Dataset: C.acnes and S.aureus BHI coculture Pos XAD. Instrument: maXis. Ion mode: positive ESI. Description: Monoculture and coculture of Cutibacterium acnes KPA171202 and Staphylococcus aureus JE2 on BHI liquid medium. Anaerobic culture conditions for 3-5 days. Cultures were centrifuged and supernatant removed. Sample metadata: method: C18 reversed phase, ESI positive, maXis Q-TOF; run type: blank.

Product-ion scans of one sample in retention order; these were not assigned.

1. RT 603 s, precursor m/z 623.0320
Peak|Mass|abundance
1|289.9442|83
2|331.9554|108
3|351.9621|85
4|352.9457|51
5|393.9701|243
6|413.9774|116
7|415.9710|150
8|455.9868|208
9|475.9924|220
10|477.9895|339
11|540.0051|1000
12|541.0020|96
13|558.0177|353
14|623.0316|826

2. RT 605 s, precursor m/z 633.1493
Peak|Mass|abundance
1|223.0641|96
2|224.0662|53
3|225.0617|61
4|286.0094|44
5|287.0069|60
6|299.0598|68
7|300.0638|47
8|301.0591|84
9|355.0685|99
10|356.0677|63
11|357.0680|135
12|358.0680|58
13|373.0955|55
14|633.1504|1000

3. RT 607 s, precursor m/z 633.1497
Peak|Mass|abundance
1|223.0626|84
2|224.0634|37
3|225.0500|59
4|285.0100|65
5|287.0070|56
6|299.0602|76
7|300.0628|55
8|301.0590|81
9|355.0698|65
10|356.0692|80
11|357.0672|154
12|358.0668|62
13|361.0256|52
14|633.1476|1000

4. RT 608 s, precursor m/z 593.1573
Peak|Mass|abundance
1|167.0577|366
2|225.0412|171
3|239.0957|709
4|240.0976|170
5|285.0103|963
6|287.0063|192
7|299.0617|800
8|300.0630|254
9|303.0227|451
10|310.3100|175
11|344.9773|228
12|355.0712|1000
13|356.0693|310
14|418.9930|283

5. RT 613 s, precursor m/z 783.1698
Peak|Mass|abundance
1|124.0883|78
2|223.0650|94
3|224.0636|75
4|299.0546|105
5|300.0636|100
6|301.0565|82
7|355.0695|89
8|357.0669|130
9|360.0256|68
10|495.2568|102
11|551.3298|76
12|577.2573|94
13|607.3849|76
14|783.1663|1000

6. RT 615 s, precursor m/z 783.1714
Peak|Mass|abundance
1|118.0844|53
2|124.0898|116
3|223.0627|78
4|299.0615|123
5|355.0717|101
6|356.0724|53
7|357.0655|114
8|495.2613|91
9|551.3315|169
10|552.3189|68
11|577.2797|120
12|607.3869|130
13|663.4453|88
14|783.1691|1000

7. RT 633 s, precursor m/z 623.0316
Peak|Mass|abundance
1|290.9263|73
2|331.9508|107
3|351.9588|96
4|393.9691|189
5|413.9793|135
6|415.9728|164
7|455.9886|205
8|457.9753|65
9|475.9951|239
10|477.9883|367
11|540.0045|1000
12|541.0125|95
13|558.0156|405
14|623.0315|915

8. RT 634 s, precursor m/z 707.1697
Peak|Mass|abundance
1|223.0653|49
2|224.0629|40
3|225.0551|41
4|299.0625|69
5|300.0618|47
6|301.0580|53
7|355.0691|95
8|356.0700|58
9|357.0666|98
10|358.0687|46
11|359.0260|57
12|360.0285|41
13|361.0263|70
14|707.1687|1000

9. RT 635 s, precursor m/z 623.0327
Peak|Mass|abundance
1|331.9505|80
2|333.9523|53
3|351.9515|60
4|393.9694|262
5|413.9762|129
6|415.9714|163
7|455.9858|191
8|457.9834|52
9|475.9903|172
10|477.9909|401
11|540.0049|926
12|541.0084|149
13|558.0107|282
14|623.0309|1000

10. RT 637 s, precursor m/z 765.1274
Peak|Mass|abundance
1|467.0941|50
2|707.1698|1000
3|708.1690|629
4|709.1684|520
5|710.1673|165

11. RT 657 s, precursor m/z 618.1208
Peak|Mass|abundance
1|225.0602|81
2|227.0414|93
3|299.0616|90
4|301.0602|113
5|302.0633|102
6|415.9741|88
7|475.9922|142
8|477.9893|219
9|540.0023|498
10|558.0153|236
11|559.5204|132
12|615.5836|292
13|616.5783|122
14|618.1207|1000

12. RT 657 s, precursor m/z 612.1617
Peak|Mass|abundance
1|167.0579|111
2|223.0638|588
3|224.0636|94
4|225.0438|673
5|226.0475|100
6|281.0488|109
7|285.0099|208
8|299.0621|1000
9|300.0628|219
10|301.0595|201
11|303.0174|98
12|355.0681|469
13|356.0700|164
14|357.0680|95

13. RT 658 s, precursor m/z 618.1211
Peak|Mass|abundance
1|301.0542|145
2|331.9542|151
3|393.9682|236
4|413.9733|127
5|415.9727|264
6|455.9881|115
7|475.9914|272
8|477.9911|436
9|540.0065|958
10|558.0259|390
11|559.5238|246
12|615.5770|442
13|616.5877|296
14|618.1207|1000

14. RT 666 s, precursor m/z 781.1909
Peak|Mass|abundance
1|167.0565|40
2|223.0654|72
3|285.0110|50
4|299.0576|68
5|300.0619|71
6|301.0608|57
7|355.0706|119
8|356.0693|148
9|357.0656|93
10|358.0690|46
11|359.0311|70
12|360.0307|61
13|361.0251|42
14|781.1857|1000

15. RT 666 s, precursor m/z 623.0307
Peak|Mass|abundance
1|290.9268|147
2|331.9513|163
3|333.9514|107
4|393.9644|297
5|413.9712|149
6|415.9745|119
7|455.9857|221
8|475.9950|367
9|477.9877|565
10|540.0049|886
11|541.0056|125
12|558.0159|267
13|559.0128|110
14|623.0337|1000

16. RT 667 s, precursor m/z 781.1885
Peak|Mass|abundance
1|223.0644|77
2|285.0088|36
3|299.0606|107
4|300.0620|49
5|301.0600|56
6|355.0694|133
7|356.0697|113
8|357.0682|115
9|358.0662|34
10|359.0276|65
11|360.0285|48
12|361.0244|50
13|372.0998|39
14|781.1879|1000

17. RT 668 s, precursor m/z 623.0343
Peak|Mass|abundance
1|267.9404|71
2|269.9360|94
3|274.9320|73
4|331.9564|99
5|393.9748|197
6|413.9774|163
7|415.9715|218
8|455.9859|120
9|475.9913|286
10|477.9872|315
11|540.0074|1000
12|541.0078|149
13|558.0143|311
14|623.0339|866

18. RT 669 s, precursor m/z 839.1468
Peak|Mass|abundance
1|355.0695|44
2|357.0709|60
3|418.9941|46
4|541.1218|47
5|781.1876|1000
6|782.1912|564
7|783.1846|440
8|784.1852|210
9|785.1923|64

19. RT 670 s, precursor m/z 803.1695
Peak|Mass|abundance
1|211.0172|65
2|285.0396|281
3|300.0616|62
4|359.0564|681
5|360.0576|187
6|361.0495|115
7|467.1018|975
8|468.1063|374
9|469.0997|209
10|541.1186|1000
11|542.1159|470
12|543.1228|365
13|544.1152|102
14|615.1390|134

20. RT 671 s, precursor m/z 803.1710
Peak|Mass|abundance
1|137.0040|125
2|239.0927|76
3|285.0402|262
4|300.0635|74
5|359.0543|621
6|360.0565|102
7|361.0589|75
8|467.1020|721
9|468.1057|433
10|469.0867|157
11|541.1177|1000
12|542.1241|487
13|543.1146|300
14|544.1173|157

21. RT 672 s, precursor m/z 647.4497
Peak|Mass|abundance
1|181.0805|59
2|369.2250|71
3|391.2067|202
4|392.2175|54
5|439.1962|77
6|453.3438|53
7|467.3781|53
8|475.3430|194
9|476.3286|66
10|489.3445|88
11|490.3561|81
12|587.5446|54
13|606.2882|58
14|647.4471|1000

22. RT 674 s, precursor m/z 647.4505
Peak|Mass|abundance
1|162.0439|64
2|176.9766|56
3|195.0994|68
4|271.0494|56
5|351.2099|64
6|391.2089|115
7|392.2084|152
8|442.2214|55
9|467.3653|126
10|475.3488|81
11|476.3286|60
12|489.3569|163
13|587.5492|87
14|647.4459|1000

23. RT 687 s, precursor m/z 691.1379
Peak|Mass|abundance
1|223.0624|127
2|224.0646|34
3|225.0418|66
4|225.0607|62
5|227.0397|46
6|285.0101|29
7|299.0616|96
8|300.0648|81
9|301.0580|78
10|302.0624|30
11|355.0666|52
12|356.0700|51
13|357.0659|75
14|691.1381|1000

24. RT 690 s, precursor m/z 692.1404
Peak|Mass|abundance
1|223.0646|135
2|225.0422|110
3|225.0618|110
4|226.0620|69
5|227.0450|82
6|261.1224|54
7|299.0672|97
8|300.0606|162
9|301.0545|73
10|302.0597|57
11|356.0747|89
12|357.0613|202
13|358.0747|113
14|692.1338|1000

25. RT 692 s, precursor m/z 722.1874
Peak|Mass|abundance
1|225.0430|203
2|237.0776|353
3|238.0821|336
4|239.0814|492
5|287.9954|193
6|299.0605|529
7|301.0611|426
8|355.0641|263
9|356.0818|205
10|357.0716|240
11|358.0648|441
12|359.0330|330
13|361.0249|340
14|722.1874|1000

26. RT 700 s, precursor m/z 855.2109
Peak|Mass|abundance
1|225.0699|80
2|226.9574|51
3|286.0093|60
4|299.0636|83
5|300.0746|60
6|302.0580|81
7|355.0670|151
8|356.0795|58
9|362.0114|50
10|374.0903|144
11|431.0488|65
12|437.2003|69
13|516.9544|55
14|855.2125|1000

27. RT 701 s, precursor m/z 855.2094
Peak|Mass|abundance
1|223.0660|60
2|285.0095|34
3|299.0624|93
4|300.0589|44
5|355.0712|162
6|356.0722|123
7|357.0679|88
8|359.0276|62
9|360.0282|44
10|361.0249|64
11|371.0992|49
12|373.0930|55
13|375.0786|39
14|855.2111|1000

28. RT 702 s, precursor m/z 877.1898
Peak|Mass|abundance
1|211.0232|81
2|359.0565|379
3|360.0555|124
4|433.0731|451
5|434.0766|103
6|435.0755|123
7|467.1028|401
8|468.1013|220
9|469.0989|92
10|541.1223|1000
11|542.1250|498
12|543.1222|274
13|615.1401|168
14|616.1334|61

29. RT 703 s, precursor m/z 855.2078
Peak|Mass|abundance
1|223.0637|56
2|285.0102|43
3|299.0611|96
4|300.0617|44
5|301.0623|43
6|355.0682|148
7|356.0696|122
8|357.0664|131
9|359.0274|66
10|360.0261|58
11|361.0251|47
12|372.0996|40
13|373.0933|58
14|855.2062|1000

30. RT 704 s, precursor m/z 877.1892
Peak|Mass|abundance
1|359.0564|467
2|360.0549|102
3|433.0755|346
4|434.0757|125
5|435.0694|83
6|467.0997|448
7|468.1029|193
8|469.0937|134
9|541.1221|1000
10|542.1210|595
11|543.1169|381
12|544.1174|104
13|615.1405|147
14|616.1362|70

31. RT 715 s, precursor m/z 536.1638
Peak|Mass|abundance
1|149.0458|120
2|167.0563|701
3|169.0535|98
4|239.0956|230
5|281.0520|150
6|282.2772|129
7|285.0104|81
8|299.0630|1000
9|300.0606|377
10|301.0621|172
11|344.9798|263
12|345.9969|83
13|359.0247|204
14|415.0337|129

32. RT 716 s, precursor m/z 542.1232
Peak|Mass|abundance
1|167.0558|50
2|169.0544|37
3|224.0590|32
4|270.0011|32
5|271.0434|44
6|299.0639|92
7|300.0664|88
8|301.0667|90
9|302.0641|127
10|303.0660|55
11|361.0241|35
12|362.0223|32
13|499.2790|46
14|542.1224|1000

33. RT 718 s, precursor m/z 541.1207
Peak|Mass|abundance
1|167.0557|108
2|168.0585|30
3|169.0558|39
4|227.0417|18
5|239.0963|22
6|240.0971|20
7|283.0442|21
8|299.0613|91
9|300.0630|37
10|301.0587|151
11|302.0623|44
12|346.9756|46
13|361.0187|19
14|541.1207|1000

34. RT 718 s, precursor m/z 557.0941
Peak|Mass|abundance
1|166.9681|401
2|176.0745|533
3|206.0137|419
4|283.1656|401
5|284.0961|407
6|437.1681|479
7|438.1720|461
8|513.2319|485
9|555.2844|730
10|557.0978|1000

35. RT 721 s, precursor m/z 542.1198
Peak|Mass|abundance
1|167.0544|55
2|168.0518|35
3|169.0580|35
4|225.0475|31
5|256.2604|31
6|283.0435|30
7|283.2544|34
8|300.0673|44
9|301.0574|60
10|303.0602|49
11|417.0246|36
12|495.8225|32
13|499.2486|44
14|542.1199|1000

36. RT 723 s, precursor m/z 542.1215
Peak|Mass|abundance
1|165.0746|128
2|175.0442|116
3|194.1566|118
4|255.2368|125
5|269.1038|121
6|302.0561|300
7|396.1096|128
8|442.7991|118
9|499.2725|123
10|542.1255|1000

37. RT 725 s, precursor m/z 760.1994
Peak|Mass|abundance
1|223.0633|928
2|225.0428|488
3|285.0065|255
4|299.0622|925
5|300.0608|179
6|301.0600|264
7|355.0681|1000
8|356.0719|262
9|357.0654|177
10|359.0312|281
11|371.1002|298
12|373.0784|283
13|429.0858|208
14|430.0880|160

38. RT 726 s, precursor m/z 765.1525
Peak|Mass|abundance
1|223.0627|214
2|224.0651|103
3|225.0486|115
4|285.0094|83
5|286.0070|90
6|299.0615|170
7|301.0549|182
8|355.0712|137
9|356.0742|141
10|357.0633|295
11|359.0289|92
12|359.0628|87
13|373.0898|94
14|765.1524|1000

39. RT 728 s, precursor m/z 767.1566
Peak|Mass|abundance
1|176.0654|43
2|225.0568|56
3|301.0547|46
4|765.1570|1000
5|767.1575|667

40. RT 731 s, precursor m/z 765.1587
Peak|Mass|abundance
1|167.0557|68
2|223.0652|188
3|225.0471|120
4|286.0085|120
5|299.0567|149
6|300.0611|87
7|301.0650|128
8|303.0273|78
9|305.0186|76
10|355.0692|128
11|356.0667|167
12|357.0648|94
13|373.1047|90
14|765.1578|1000

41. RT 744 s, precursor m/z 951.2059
Peak|Mass|abundance
1|211.0157|94
2|285.0404|113
3|433.0709|429
4|434.0766|161
5|467.1016|267
6|468.1021|181
7|469.0930|96
8|507.0891|217
9|509.0981|149
10|541.1185|1000
11|542.1205|571
12|543.1197|346
13|615.1358|139
14|616.1409|144

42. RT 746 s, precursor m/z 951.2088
Peak|Mass|abundance
1|433.0761|424
2|434.0741|107
3|435.0713|99
4|467.1025|463
5|468.1038|156
6|469.1008|62
7|507.0999|175
8|508.0914|60
9|541.1215|1000
10|542.1212|451
11|543.1194|322
12|544.1115|72
13|615.1384|273
14|616.1390|92

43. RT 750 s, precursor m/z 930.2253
Peak|Mass|abundance
1|299.0626|54
2|300.0599|84
3|301.0583|118
4|355.0710|244
5|356.0703|109
6|357.0665|235
7|358.0647|71
8|359.0257|77
9|359.0656|48
10|360.0288|61
11|361.0268|86
12|429.0831|78
13|431.0868|148
14|930.2244|1000

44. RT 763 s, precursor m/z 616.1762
Peak|Mass|abundance
1|167.0564|311
2|239.0930|701
3|240.0959|425
4|241.0946|635
5|285.0096|480
6|287.0080|488
7|299.0638|443
8|301.0574|634
9|302.0641|296
10|356.0685|416
11|357.0661|1000
12|358.0659|603
13|359.0655|440
14|421.9938|288

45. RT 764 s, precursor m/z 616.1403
Peak|Mass|abundance
1|167.0570|458
2|169.0552|343
3|239.0942|540
4|240.0959|370
5|241.0920|733
6|285.0118|425
7|287.0087|500
8|300.0642|337
9|301.0587|702
10|302.0569|318
11|356.0714|460
12|357.0672|1000
13|358.0675|747
14|359.0650|375

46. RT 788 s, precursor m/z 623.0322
Peak|Mass|abundance
1|269.9374|67
2|289.9442|90
3|331.9529|105
4|393.9700|221
5|413.9764|148
6|415.9724|116
7|455.9888|205
8|457.9817|81
9|475.9951|232
10|477.9879|406
11|540.0052|1000
12|541.0076|99
13|558.0167|277
14|623.0318|881

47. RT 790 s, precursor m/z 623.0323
Peak|Mass|abundance
1|289.9414|53
2|331.9530|104
3|351.9586|81
4|393.9711|197
5|413.9780|184
6|415.9738|148
7|455.9874|183
8|457.9864|69
9|475.9923|215
10|477.9874|333
11|540.0060|881
12|541.0057|121
13|558.0179|278
14|623.0329|1000

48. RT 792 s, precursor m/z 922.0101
Peak|Mass|abundance
1|129.1040|60
2|186.0804|55
3|197.0423|68
4|198.0906|50
5|245.1182|52
6|274.0905|104
7|622.0318|122
8|645.4686|67
9|655.1541|59
10|742.6682|55
11|750.4110|67
12|809.5060|54
13|846.4708|58
14|922.0095|1000

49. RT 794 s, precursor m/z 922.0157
Peak|Mass|abundance
1|274.0847|48
2|292.1078|78
3|493.3294|51
4|572.7068|45
5|594.1965|43
6|622.0388|138
7|622.7935|46
8|651.4424|48
9|680.7748|43
10|739.4486|51
11|789.9987|51
12|802.8267|47
13|806.5007|46
14|922.0104|1000

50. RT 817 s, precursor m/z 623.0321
Peak|Mass|abundance
1|289.9424|61
2|331.9543|97
3|351.9597|93
4|393.9691|239
5|413.9775|139
6|415.9719|137
7|455.9878|176
8|457.9864|60
9|475.9928|263
10|477.9887|383
11|540.0056|1000
12|541.0051|103
13|558.0168|372
14|623.0322|941

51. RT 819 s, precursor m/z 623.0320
Peak|Mass|abundance
1|289.9431|78
2|331.9521|113
3|351.9591|90
4|393.9699|214
5|413.9748|151
6|415.9716|134
7|455.9857|215
8|457.9811|73
9|475.9930|239
10|477.9886|428
11|540.0060|982
12|541.0082|116
13|558.0161|349
14|623.0321|1000

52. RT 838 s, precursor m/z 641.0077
Peak|Mass|abundance
1|168.0867|279
2|218.0043|295
3|233.1230|267
4|301.1511|360
5|311.8860|267
6|521.9719|260
7|602.0259|1000
